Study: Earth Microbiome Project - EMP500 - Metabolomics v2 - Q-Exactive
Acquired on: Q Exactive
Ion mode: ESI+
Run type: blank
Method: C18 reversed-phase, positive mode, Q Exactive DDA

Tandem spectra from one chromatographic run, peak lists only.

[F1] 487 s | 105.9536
Peak m/z | Intensity
64.9276 | 100
65.0264 | 24
66.0342 | 13
96.0523 | 12

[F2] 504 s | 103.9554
Peak m/z | Intensity
58.0656 | 11
60.0811 | 14
61.0401 | 2
62.9294 | 100

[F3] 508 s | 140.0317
Peak m/z | Intensity
57.9352 | 7
74.0966 | 100
98.9841 | 2
114.0892 | 10
116.9719 | 44

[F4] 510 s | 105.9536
Peak m/z | Intensity
63.7291 | 4
64.9276 | 100
65.0263 | 25
66.0342 | 12
67.3221 | 5
70.3308 | 5
95.2296 | 5

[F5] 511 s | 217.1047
Peak m/z | Intensity
80.9479 | 100
90.9768 | 31
98.1153 | 6
124.0116 | 7
140.8546 | 6
217.1043 | 99

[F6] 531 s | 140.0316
Peak m/z | Intensity
57.9351 | 7
74.0966 | 100
98.9610 | 4
114.0889 | 9
116.9718 | 49

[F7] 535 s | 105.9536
Peak m/z | Intensity
64.9276 | 100
65.0264 | 11
66.0341 | 8
87.0223 | 5

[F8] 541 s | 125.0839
Peak m/z | Intensity
62.9289 | 9
83.0604 | 20
84.0443 | 36
84.0562 | 11
84.0637 | 24
116.9720 | 11
125.0829 | 100

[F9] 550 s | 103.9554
Peak m/z | Intensity
58.0655 | 11
60.0811 | 18
62.9294 | 100
84.8810 | 3

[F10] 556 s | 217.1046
Peak m/z | Intensity
51.9679 | 4
80.9479 | 71
90.9767 | 16
142.1622 | 4
217.1046 | 100

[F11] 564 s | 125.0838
Peak m/z | Intensity
83.0604 | 44
84.0445 | 100
84.0637 | 40
88.8811 | 37

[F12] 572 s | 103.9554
Peak m/z | Intensity
51.1921 | 4
51.4716 | 4
51.6097 | 4
58.0656 | 5
62.9294 | 100
75.1493 | 4

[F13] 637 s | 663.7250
Peak m/z | Intensity
57.0704 | 34
327.0777 | 21
383.1393 | 44
439.2035 | 66
495.2653 | 100
496.2686 | 14
551.3254 | 42
552.3343 | 7
607.3912 | 11
608.3952 | 7

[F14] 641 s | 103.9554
Peak m/z | Intensity
54.9048 | 2
55.1763 | 2
61.3837 | 2
62.9295 | 100
63.6803 | 3

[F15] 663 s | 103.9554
Peak m/z | Intensity
60.0809 | 3
62.9294 | 100
85.9918 | 2

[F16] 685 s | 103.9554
Peak m/z | Intensity
60.0812 | 4
62.9294 | 100

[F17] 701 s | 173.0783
Peak m/z | Intensity
63.0029 | 5
70.0456 | 5
72.0448 | 12
79.8863 | 5
90.9772 | 5
114.0910 | 8
173.0783 | 100

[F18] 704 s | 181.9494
Peak m/z | Intensity
55.9153 | 21
63.9792 | 22
70.9856 | 17
96.0784 | 65
97.0811 | 26
108.0053 | 100
109.0087 | 27
116.9712 | 23

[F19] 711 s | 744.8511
Peak m/z | Intensity
64.9777 | 57
90.9766 | 7
158.9637 | 5
200.9520 | 100
226.9510 | 5
336.9268 | 28
404.9136 | 6

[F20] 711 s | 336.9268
Peak m/z | Intensity
64.9777 | 100
200.9520 | 14

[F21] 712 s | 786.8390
Peak m/z | Intensity
64.9777 | 47
90.9765 | 16
158.9642 | 10
174.9527 | 100
200.9522 | 59
242.9402 | 27
261.8150 | 8
310.9268 | 44
366.8228 | 7
378.9150 | 38

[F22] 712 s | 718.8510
Peak m/z | Intensity
64.9778 | 46
121.0438 | 7
155.9532 | 7
156.9458 | 6
174.9527 | 100
200.9521 | 56
242.9403 | 14
310.9281 | 39
378.9152 | 31
540.0624 | 8

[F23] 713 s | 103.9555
Peak m/z | Intensity
58.0655 | 3
60.0812 | 6
62.9294 | 100
97.0077 | 3

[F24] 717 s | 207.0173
Peak m/z | Intensity
115.9639 | 100
116.9717 | 7
133.9745 | 45
156.9904 | 4
165.9907 | 8
184.0013 | 13

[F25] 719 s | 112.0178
Peak m/z | Intensity
70.9420 | 100
71.9404 | 5
88.0042 | 6
88.9523 | 61
89.0019 | 52
97.0094 | 4
98.0071 | 28
106.9628 | 16

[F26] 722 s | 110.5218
Peak m/z | Intensity
72.9373 | 5
77.9989 | 14
87.0040 | 100
88.0041 | 10
90.9476 | 4
96.0092 | 7
97.0094 | 4

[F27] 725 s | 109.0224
Peak m/z | Intensity
67.9352 | 100
68.9429 | 5
72.9373 | 5
77.9988 | 7
85.9454 | 5
86.0064 | 40
87.0040 | 56
90.9476 | 4
95.0115 | 4
96.0091 | 6

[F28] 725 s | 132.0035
Peak m/z | Intensity
62.9294 | 19
72.9373 | 100
88.0042 | 39
89.0019 | 17
90.9476 | 63
97.0094 | 22
99.0031 | 18
108.9582 | 19
113.9636 | 60
122.0191 | 32

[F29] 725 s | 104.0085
Peak m/z | Intensity
58.0655 | 3
60.9581 | 2
60.9868 | 5
62.9294 | 45
78.9972 | 15
97.0076 | 100
99.0033 | 7

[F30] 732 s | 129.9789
Peak m/z | Intensity
70.9420 | 15
77.9988 | 10
87.0041 | 100
88.9525 | 29
96.0092 | 11
97.0075 | 19
106.9631 | 8
111.9682 | 9
113.9636 | 26
125.9609 | 12

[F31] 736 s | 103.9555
Peak m/z | Intensity
58.0655 | 8
60.9868 | 5
62.9294 | 19
78.9972 | 13
97.0076 | 100
99.0032 | 6
